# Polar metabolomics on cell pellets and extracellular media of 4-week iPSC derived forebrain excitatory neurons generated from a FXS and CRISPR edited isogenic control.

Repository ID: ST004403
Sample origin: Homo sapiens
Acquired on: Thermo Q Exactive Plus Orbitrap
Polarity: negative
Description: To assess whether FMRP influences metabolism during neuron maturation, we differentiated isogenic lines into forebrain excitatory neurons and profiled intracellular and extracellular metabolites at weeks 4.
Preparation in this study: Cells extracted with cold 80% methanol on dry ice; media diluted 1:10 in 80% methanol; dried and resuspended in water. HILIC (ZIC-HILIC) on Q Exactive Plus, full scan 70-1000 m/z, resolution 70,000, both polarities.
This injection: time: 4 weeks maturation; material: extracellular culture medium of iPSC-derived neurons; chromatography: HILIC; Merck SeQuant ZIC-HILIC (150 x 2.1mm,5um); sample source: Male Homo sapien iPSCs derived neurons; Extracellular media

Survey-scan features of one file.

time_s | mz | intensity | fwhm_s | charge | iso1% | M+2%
176 | 98.948 | 1.3e5 | 7 | - | - | -
178 | 113.023 | 1.2e5 | 53 | - | - | -
179 | 76.003 | 4.9e5 | 7 | - | - | -
179 | 117.020 | 3.4e5 | 7 | - | - | -
179 | 76.987 | 3.1e5 | 13 | - | - | -
179 | 184.097 | 2.1e5 | 43 | - | - | -
179 | 220.084 | 1.6e5 | 10 | - | - | -
179 | 92.013 | 1.2e5 | 11 | - | - | -
179 | 188.082 | 1.1e5 | 9 | - | - | -
179 | 174.041 | 1.1e5 | 9 | - | - | -
179 | 85.039 | 9.6e4 | 17 | - | - | -
181 | 181.051 | 1.1e5 | 7 | - | - | -
181 | 85.003 | 1.0e5 | 6 | - | - | -
181 | 227.069 | 9.7e4 | 5 | - | - | -
181 | 168.041 | 9.1e4 | 6 | - | - | -
181 | 204.052 | 8.8e4 | 7 | - | - | -
181 | 206.068 | 8.5e4 | 6 | - | - | -
182 | 146.024 | 1.3e5 | 32 | - | - | -
182 | 352.042 | 9.9e4 | 21 | - | - | -
186 | 128.932 | 7.0e5 | 6 | - | - | -
186 | 752.144 | 6.3e5 | 14 | 1 | 36 | -
186 | 176.020 | 6.2e5 | 14 | - | - | -
186 | 135.011 | 3.0e5 | 20 | - | - | -
188 | 121.028 | 5.7e5 | 29 | - | - | -
188 | 774.127 | 1.2e5 | 13 | - | - | -
188 | 729.088 | 8.7e4 | 7 | - | - | -
189 | 107.037 | 2.0e5 | 6 | - | - | -
189 | 117.020 | 1.9e5 | 6 | - | - | -
189 | 356.048 | 1.5e5 | 14 | - | - | -
189 | 176.522 | 1.4e5 | 10 | - | - | -
189 | 375.032 | 1.4e5 | 21 | - | - | -
189 | 353.026 | 1.2e5 | 15 | - | - | -
191 | 84.942 | 2.3e5 | 16 | - | - | -
191 | 154.086 | 8.5e4 | 19 | - | - | -
192 | 130.929 | 2.2e5 | 11 | - | - | -
194 | 242.566 | 2.4e5 | 26 | 2 | 26 | -
195 | 117.019 | 4.6e5 | 6 | - | - | -
195 | 117.055 | 4.1e5 | 23 | - | - | -
195 | 100.984 | 2.7e5 | 6 | - | - | -
195 | 80.010 | 2.2e5 | 6 | - | - | -
